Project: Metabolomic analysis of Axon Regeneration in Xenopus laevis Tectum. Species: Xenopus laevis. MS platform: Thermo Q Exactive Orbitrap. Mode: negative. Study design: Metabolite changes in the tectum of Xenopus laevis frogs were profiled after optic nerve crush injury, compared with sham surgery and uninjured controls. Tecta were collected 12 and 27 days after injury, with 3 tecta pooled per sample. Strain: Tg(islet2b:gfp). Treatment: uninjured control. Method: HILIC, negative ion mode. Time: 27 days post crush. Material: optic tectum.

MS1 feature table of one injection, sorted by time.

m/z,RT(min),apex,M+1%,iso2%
170.8702,2.02,6.9e4,-,-
441.6817,2.02,6.0e4,-,-
135.9701,2.02,6.0e4,-,-
105.9593,2.02,5.6e4,-,-
125.8992,2.02,5.5e4,8,26
191.0000,2.02,5.3e4,-,-
439.6847,2.02,4.9e4,-,-
138.0047,2.02,4.4e4,-,-
248.9606,2.02,4.3e4,-,-
259.8166,2.02,4.3e4,-,-
186.0015,2.02,4.2e4,-,-
309.9587,2.02,4.0e4,9,-
144.9909,2.02,3.9e4,-,-
178.8149,2.02,3.9e4,-,-
224.8034,2.02,3.8e4,-,-
300.0969,2.02,3.7e4,-,-
161.8416,2.02,3.6e4,-,-
203.7987,2.02,3.5e4,-,-
176.8167,2.02,3.3e4,-,-
250.1118,2.02,3.3e4,14,32
172.8672,2.02,3.3e4,-,-
82.9529,2.02,3.3e4,-,-
178.8798,2.02,3.2e4,-,-
222.0802,2.02,3.2e4,18,39
166.8325,2.02,3.2e4,-,-
443.6788,2.02,3.1e4,-,-
206.0125,2.02,3.0e4,-,-
232.1091,2.02,2.9e4,-,-
437.6878,2.02,2.9e4,-,-
231.9316,2.02,2.9e4,-,-
189.9311,2.02,2.8e4,-,-
129.9748,2.02,2.8e4,-,-
260.1407,2.02,2.7e4,18,-
146.9378,2.02,2.7e4,-,-
235.9261,2.02,2.6e4,-,-
220.8140,2.02,2.6e4,-,-
236.0960,2.02,2.5e4,-,-
218.8169,2.02,2.4e4,-,-
228.9939,2.02,2.2e4,-,-
316.9481,2.02,2.2e4,-,-
231.0709,2.02,2.2e4,-,-
422.2306,2.02,2.1e4,17,-
191.8547,2.02,2.0e4,-,-
246.1249,2.02,2.0e4,-,-
321.1030,2.02,1.7e4,-,-
190.0036,2.02,1.7e4,-,-
159.8445,2.02,1.7e4,-,-
287.0782,2.02,1.6e4,-,-
192.9285,2.02,1.6e4,-,-
121.0033,2.02,1.6e4,-,-
179.9022,2.02,1.5e4,-,-
152.9246,2.02,1.5e4,-,-
102.9557,2.02,1.5e4,-,-
119.9459,2.02,1.4e4,-,-
265.8512,2.02,1.4e4,-,-
469.7128,2.02,1.4e4,-,-
226.8015,2.02,1.3e4,-,-
277.1309,2.02,1.3e4,-,-
241.7579,2.02,1.3e4,-,-
264.9346,2.02,1.3e4,-,-
116.9275,2.02,1.3e4,-,-
256.8220,2.02,1.2e4,-,-
126.8800,2.02,1.2e4,-,-
249.0995,2.02,1.2e4,-,-
185.8652,2.02,1.2e4,-,-
196.9466,2.02,1.2e4,-,-
445.6761,2.02,1.2e4,-,-
467.7161,2.02,1.2e4,-,-
209.0614,2.02,1.2e4,-,-
171.8703,2.02,1.1e4,-,-
173.0937,2.02,1.1e4,-,-
169.8734,2.02,1.1e4,-,-
215.8683,2.02,1.1e4,-,-
239.7604,2.02,1.1e4,-,-
264.1357,2.02,1.1e4,-,-
471.7102,2.02,1.1e4,-,-
423.2076,2.02,1.1e4,-,-
236.0806,2.02,1.0e4,-,-
161.8491,2.02,1.0e4,-,-
203.8440,2.02,1.0e4,-,-
225.8972,2.02,1.0e4,-,-
219.0904,2.02,1.0e4,-,-
181.8368,2.02,9.6e3,-,-
408.1796,2.02,9.6e3,-,-
368.0842,2.02,9.2e3,-,-
248.8872,2.02,9.1e3,-,-
245.9476,2.02,8.9e3,-,-
144.9226,2.02,8.9e3,-,-
118.9298,2.02,8.9e3,-,-
214.8796,2.02,8.4e3,-,-
433.2363,2.02,8.3e3,-,-
258.8193,2.02,8.2e3,-,-
179.8397,2.02,8.2e3,-,-
217.8654,2.02,8.1e3,-,-
267.8483,2.02,7.9e3,-,-
177.8442,2.02,7.9e3,-,-
200.8714,2.02,7.9e3,-,-
224.8267,2.02,7.4e3,-,-
263.1153,2.02,7.3e3,-,-
229.7909,2.02,7.3e3,-,-
409.1918,2.02,7.2e3,-,-
154.9228,2.02,7.2e3,-,-
188.9326,2.02,7.2e3,-,-
253.8269,2.02,7.1e3,-,-
318.0875,2.02,7.1e3,-,-
309.0667,2.02,6.9e3,-,-
238.8583,2.02,6.9e3,-,-
131.0353,2.02,6.7e3,-,-
121.9121,2.02,6.7e3,-,-
287.1517,2.02,6.6e3,-,-
124.9540,2.02,6.5e3,-,-
395.1760,2.02,6.3e3,-,-
179.8413,2.02,6.2e3,-,-
232.7640,2.02,6.2e3,-,-
110.9327,2.02,6.1e3,-,-
504.7113,2.02,6.1e3,-,-
115.0026,2.02,6.0e3,-,-
135.0748,2.02,5.9e3,-,-
174.8642,2.02,5.8e3,-,-
222.8297,2.02,5.7e3,-,-
249.9423,2.02,5.2e3,-,-
130.9915,2.02,5.1e3,-,-
268.0610,2.02,5.1e3,-,-
419.2207,2.02,4.9e3,-,-
183.9197,2.02,4.9e3,-,-
315.1160,2.02,4.8e3,-,-
182.8100,2.02,4.5e3,-,-
348.0105,2.02,4.3e3,-,-
267.7482,2.02,4.3e3,-,-
116.0243,2.02,4.2e3,-,-
223.0023,2.02,3.8e3,-,-
144.0558,2.02,3.8e3,-,-
87.7282,2.02,3.6e3,-,-
272.0447,2.02,3.5e3,-,-
228.7986,2.02,3.4e3,-,-
789.5428,2.02,3.3e3,-,-
279.0560,2.03,7.0e3,-,-
459.1769,2.03,5.5e3,-,-
91.8758,2.03,4.3e3,-,-
202.8695,2.05,3.2e3,-,-
102.9557,2.09,2.0e4,-,-
196.9466,2.09,1.0e4,-,-
210.9002,2.09,4.4e3,-,-
142.8958,2.10,4.4e4,-,-
258.9849,2.10,2.2e4,-,-
197.9226,2.10,4.3e3,-,-
212.8818,2.10,3.5e3,-,-
180.8991,2.12,5.6e4,-,-
68.9945,2.12,5.5e4,-,-
158.8460,2.12,5.3e4,-,-
441.6818,2.12,5.0e4,-,-
345.1838,2.12,4.8e4,19,-
328.1283,2.12,4.7e4,-,-
383.1576,2.12,4.3e4,-,-
439.6848,2.12,4.3e4,-,-
259.8166,2.12,3.7e4,-,-
172.0838,2.12,3.6e4,-,-
178.8798,2.12,3.5e4,-,-
144.9909,2.12,3.4e4,-,-
194.9882,2.12,3.3e4,-,-
118.0036,2.12,3.0e4,-,-
125.8981,2.12,3.0e4,-,-
443.6789,2.12,2.6e4,-,-
172.8673,2.12,2.6e4,-,-
231.9317,2.12,2.5e4,-,-
176.8168,2.12,2.4e4,-,-
314.1127,2.12,2.4e4,-,-
166.8326,2.12,2.3e4,-,-
197.8028,2.12,2.2e4,-,-
146.9378,2.12,2.2e4,-,-
182.8962,2.12,1.8e4,-,-
189.9311,2.12,1.7e4,-,-
469.7135,2.12,1.7e4,-,-
191.8547,2.12,1.7e4,-,-
321.1032,2.12,1.6e4,-,-
226.8015,2.12,1.5e4,-,-
287.0783,2.12,1.5e4,-,-
201.1224,2.12,1.4e4,-,-
467.7159,2.12,1.4e4,-,-
387.0785,2.12,1.3e4,-,-
195.8058,2.12,1.2e4,-,-
192.9285,2.12,1.2e4,-,-
180.8130,2.12,1.0e4,-,-
116.9275,2.12,9.7e3,-,-
224.0773,2.12,9.7e3,-,-
436.0718,2.12,8.8e3,-,-
131.0354,2.12,8.7e3,-,-
165.9022,2.12,8.2e3,-,-
128.8771,2.12,8.0e3,-,-
119.9460,2.12,8.0e3,-,-
288.0882,2.12,7.8e3,-,-
172.0641,2.12,7.7e3,-,-
144.9226,2.12,7.2e3,-,-
264.1357,2.12,7.1e3,-,-
238.0931,2.12,7.1e3,-,-
220.1000,2.12,6.9e3,-,-
199.7996,2.12,6.5e3,-,-
172.1097,2.12,6.3e3,-,-
159.8662,2.12,5.9e3,-,-
252.0143,2.12,5.7e3,-,-
172.0781,2.12,5.6e3,-,-
409.1918,2.12,5.4e3,-,-
432.0969,2.12,5.2e3,-,-
172.0983,2.12,4.9e3,-,-
258.9161,2.12,4.4e3,-,-
167.0048,2.12,4.3e3,-,-
238.9317,2.12,3.9e3,-,-
512.2955,2.12,3.4e3,-,-
167.9004,2.12,3.4e3,-,-
189.8921,2.16,3.8e3,-,-
87.7225,2.16,3.4e3,-,-
82.9529,2.19,6.2e4,-,-
84.9499,2.19,2.1e4,-,-
199.8094,2.19,5.7e3,-,-
194.9881,2.21,2.7e4,-,-
594.3228,2.21,2.2e4,-,-
112.9823,2.21,1.6e4,-,-
98.9056,2.21,1.3e4,-,-
181.8602,2.21,7.2e3,-,-
243.7552,2.21,6.9e3,-,-
199.7996,2.21,5.0e3,-,-
185.8651,2.21,4.9e3,-,-
508.7048,2.21,4.7e3,-,-
190.9967,2.21,3.8e3,-,-
87.7214,2.21,3.0e3,-,-
189.8575,2.23,5.1e4,-,-
135.9700,2.23,2.4e4,-,-
186.0014,2.23,2.3e4,-,-
172.0833,2.23,2.1e4,-,-
257.0530,2.23,1.0e4,-,-
231.9316,2.23,1.0e4,-,-
146.9377,2.23,8.0e3,-,-
172.0945,2.23,5.2e3,-,-
181.8369,2.23,4.7e3,-,-
197.8145,2.23,4.0e3,-,-
137.0082,2.24,6.2e4,-,-
257.8194,2.24,4.8e4,-,-
190.9280,2.24,4.8e4,-,-
180.9725,2.24,4.8e4,-,-
255.8222,2.24,4.7e4,-,-
128.9586,2.24,3.9e4,-,-
107.9927,2.24,3.8e4,-,-
180.8990,2.24,3.3e4,-,-
170.8702,2.24,3.0e4,-,-
248.9606,2.24,2.9e4,-,-
158.8459,2.24,2.8e4,-,-
259.8164,2.24,2.2e4,-,-
172.8672,2.24,1.9e4,-,-
129.9748,2.24,1.7e4,-,-
189.9311,2.24,1.5e4,-,-
224.8033,2.24,1.5e4,-,-
118.0135,2.24,1.5e4,-,-
161.8416,2.24,1.4e4,-,-
166.8325,2.24,1.3e4,-,-
163.8387,2.24,1.1e4,-,-
332.9224,2.24,9.8e3,-,-
182.8961,2.24,9.5e3,-,-
445.6757,2.24,7.9e3,-,-
104.9527,2.24,7.5e3,-,-
203.8440,2.24,7.1e3,-,-
105.0182,2.24,6.6e3,-,-
789.5233,2.24,5.5e3,-,-
197.8893,2.24,5.4e3,-,-
87.7282,2.24,5.0e3,-,-
215.8682,2.24,5.0e3,-,-
789.5437,2.24,4.8e3,-,-
87.7269,2.24,4.0e3,-,-
284.0811,2.24,4.0e3,-,-
162.8412,2.24,3.5e3,-,-
379.1086,2.24,3.2e3,-,-
993.6434,2.24,3.1e3,-,-
993.6176,2.24,3.1e3,-,-
68.9944,2.26,5.4e4,-,-
131.0353,2.26,4.5e3,-,-
144.9909,2.28,4.2e4,-,-
194.9881,2.28,3.1e4,-,-
172.0914,2.28,1.9e4,-,-
231.8182,2.28,3.3e3,-,-
82.9707,2.30,6.3e4,-,-
148.9516,2.30,1.4e4,-,-
181.8603,2.31,8.5e3,-,-
138.8592,2.37,7.1e4,-,-
196.8523,2.38,3.7e3,-,-
112.9824,2.40,1.5e4,-,-
345.1837,2.42,4.9e4,25,-
142.8957,2.42,4.2e4,-,-
178.8798,2.42,3.1e4,-,-
128.9586,2.42,2.9e4,-,-
138.0047,2.42,2.5e4,-,-
224.8034,2.42,2.3e4,-,-
107.9927,2.42,2.3e4,-,-
176.8167,2.42,1.9e4,-,-
231.0710,2.42,1.9e4,-,-
392.1928,2.42,1.8e4,-,-
197.8130,2.42,1.5e4,-,-
201.1223,2.42,1.5e4,-,-
180.8780,2.42,1.3e4,-,-
433.2364,2.42,1.1e4,-,-
173.0938,2.42,1.0e4,-,-
249.0995,2.42,8.5e3,-,-
236.0807,2.42,7.0e3,-,-
131.0353,2.42,6.2e3,-,-
119.9460,2.42,5.9e3,-,-
180.8117,2.42,5.4e3,-,-
254.0125,2.42,5.2e3,-,-
197.8145,2.42,5.0e3,-,-
288.0877,2.42,4.8e3,-,-
112.9725,2.42,4.2e3,-,-
170.9436,2.42,3.7e3,-,-
183.9197,2.42,3.7e3,-,-
87.7269,2.42,3.6e3,-,-
158.0715,2.42,3.5e3,-,-
113.0016,2.42,3.4e3,-,-
228.7986,2.42,3.4e3,-,-
326.1880,2.42,3.3e3,-,-
159.8687,2.47,4.8e4,-,-
259.8166,2.47,2.0e4,-,-
132.8695,2.47,1.3e4,-,-
182.8962,2.47,1.1e4,-,-
219.0905,2.47,8.1e3,-,-
195.8154,2.47,7.6e3,-,-
126.8800,2.47,6.2e3,-,-
408.1797,2.47,4.6e3,-,-
128.8771,2.47,3.3e3,-,-
92.0058,2.49,6.6e4,-,-
187.8605,2.49,6.6e4,6,79
257.8195,2.49,6.5e4,-,-
307.9611,2.49,5.5e4,10,31
255.8223,2.49,5.4e4,-,-
198.8080,2.49,5.2e4,-,-
305.9636,2.49,5.2e4,-,-
190.9280,2.49,4.1e4,-,-
441.6818,2.49,4.1e4,-,-
439.6847,2.49,3.9e4,-,-
180.9725,2.49,3.5e4,-,-
194.9882,2.49,2.9e4,7,-
158.8460,2.49,2.5e4,-,-
135.9701,2.49,2.4e4,-,-
170.8702,2.49,2.3e4,-,-
186.0014,2.49,2.2e4,-,-
232.1091,2.49,2.0e4,16,-
248.9606,2.49,2.0e4,-,-
166.8325,2.49,1.4e4,-,-
265.1482,2.49,1.1e4,-,-
353.0762,2.49,1.1e4,-,-
146.9378,2.49,1.0e4,-,-
195.8053,2.49,1.0e4,-,-
316.9482,2.49,9.0e3,-,-
264.9348,2.49,8.2e3,-,-
191.8546,2.49,8.1e3,-,-
118.0135,2.49,7.7e3,-,-
179.9022,2.49,7.3e3,-,-
384.9361,2.49,6.9e3,-,-
222.8112,2.49,6.5e3,-,-
332.9224,2.49,5.8e3,-,-
471.7100,2.49,5.8e3,-,-
409.1919,2.49,5.8e3,-,-
258.9161,2.49,5.5e3,-,-
135.0038,2.49,5.3e3,-,-
87.7290,2.49,5.3e3,-,-
181.8369,2.49,5.1e3,-,-
104.9528,2.49,5.0e3,-,-
94.9239,2.49,4.8e3,-,-
116.9275,2.49,4.6e3,-,-
423.2230,2.49,4.5e3,-,-
256.8223,2.49,4.1e3,-,-
107.9847,2.49,4.0e3,-,-
265.8513,2.49,3.8e3,-,-
94.0035,2.49,3.7e3,-,-
232.7635,2.49,3.3e3,-,-
238.8582,2.49,3.2e3,-,-
454.6769,2.49,3.1e3,-,-
196.8110,2.51,4.5e4,-,-
128.9586,2.51,4.1e4,-,-
142.8957,2.51,3.7e4,-,-
443.6788,2.51,2.3e4,-,-
180.8991,2.51,2.2e4,-,-
218.8170,2.51,1.8e4,-,-
437.6878,2.51,1.6e4,-,-
102.9557,2.51,1.4e4,-,-
172.8672,2.51,1.4e4,-,-
197.8028,2.51,1.4e4,-,-
189.9311,2.51,1.1e4,-,-
129.9748,2.51,1.1e4,-,-
445.6759,2.51,8.8e3,-,-
132.8635,2.51,8.4e3,-,-
196.9466,2.51,8.2e3,-,-
195.8039,2.51,7.4e3,-,-
270.0655,2.51,6.8e3,-,-
177.8442,2.51,6.4e3,-,-
469.7131,2.51,6.4e3,-,-
288.0879,2.51,4.9e3,-,-
172.0988,2.51,4.0e3,-,-
134.8687,2.51,3.9e3,-,-
208.0585,2.51,3.0e3,-,-
107.9927,2.52,4.7e4,-,-
105.0182,2.52,1.1e4,-,-
92.9269,2.52,8.2e3,-,-
413.6505,2.52,7.2e3,-,-
163.8462,2.52,5.3e3,-,-
